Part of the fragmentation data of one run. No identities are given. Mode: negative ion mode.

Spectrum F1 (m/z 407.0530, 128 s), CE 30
|mass/charge|norm. int.|
|---|---|
|177.0198|100|
|115.0033|62|

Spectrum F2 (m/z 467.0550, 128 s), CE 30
|mass/charge|norm. int.|
|---|---|
|207.0515|100|
|125.0276|37|

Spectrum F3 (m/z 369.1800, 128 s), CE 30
|mass/charge|norm. int.|
|---|---|
|207.0511|100|
|129.0192|6|
|109.0294|5|

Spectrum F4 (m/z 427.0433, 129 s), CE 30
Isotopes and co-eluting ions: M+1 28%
|mass/charge|norm. int.|
|---|---|
|391.0658|100|
|207.0514|49|
|201.0166|55|

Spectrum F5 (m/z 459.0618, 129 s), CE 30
|mass/charge|norm. int.|
|---|---|
|391.0683|100|
|207.0512|83|

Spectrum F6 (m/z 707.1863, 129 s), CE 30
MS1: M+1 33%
|mass/charge|norm. int.|
|---|---|
|707.1896|100|
|533.1314|35|
|191.0550|73|
|179.0370|24|
|173.0466|34|

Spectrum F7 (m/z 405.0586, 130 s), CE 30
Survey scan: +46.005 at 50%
|mass/charge|norm. int.|
|---|---|
|207.0535|58|
|175.0231|100|
|134.4313|17|

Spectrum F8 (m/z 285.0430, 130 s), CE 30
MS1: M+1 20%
|mass/charge|norm. int.|
|---|---|
|120.9950|20|
|119.0501|100|

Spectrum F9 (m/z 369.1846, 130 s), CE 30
|mass/charge|norm. int.|
|---|---|
|207.0510|100|
|129.0186|6|
|127.0398|5|
|109.0290|6|

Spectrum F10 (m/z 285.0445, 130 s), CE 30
|mass/charge|norm. int.|
|---|---|
|119.0501|100|

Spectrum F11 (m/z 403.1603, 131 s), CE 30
|mass/charge|norm. int.|
|---|---|
|185.4512|75|
|146.2357|100|

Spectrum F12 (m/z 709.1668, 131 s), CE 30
|mass/charge|norm. int.|
|---|---|
|207.0517|100|

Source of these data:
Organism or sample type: Ipomoea batatas
Instrument: Shimadzu LCMS-9030
Run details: method: reversed-phase C18, negative mode, Shimadzu LCMS-9030 qTOF; material: leaves; extract: 80% methanol; strain: Bellevue; chromatography: Reversed phase; Shim pack Velox C18 (100 x 2.1 mm, 2.7 um); number: 3
Title: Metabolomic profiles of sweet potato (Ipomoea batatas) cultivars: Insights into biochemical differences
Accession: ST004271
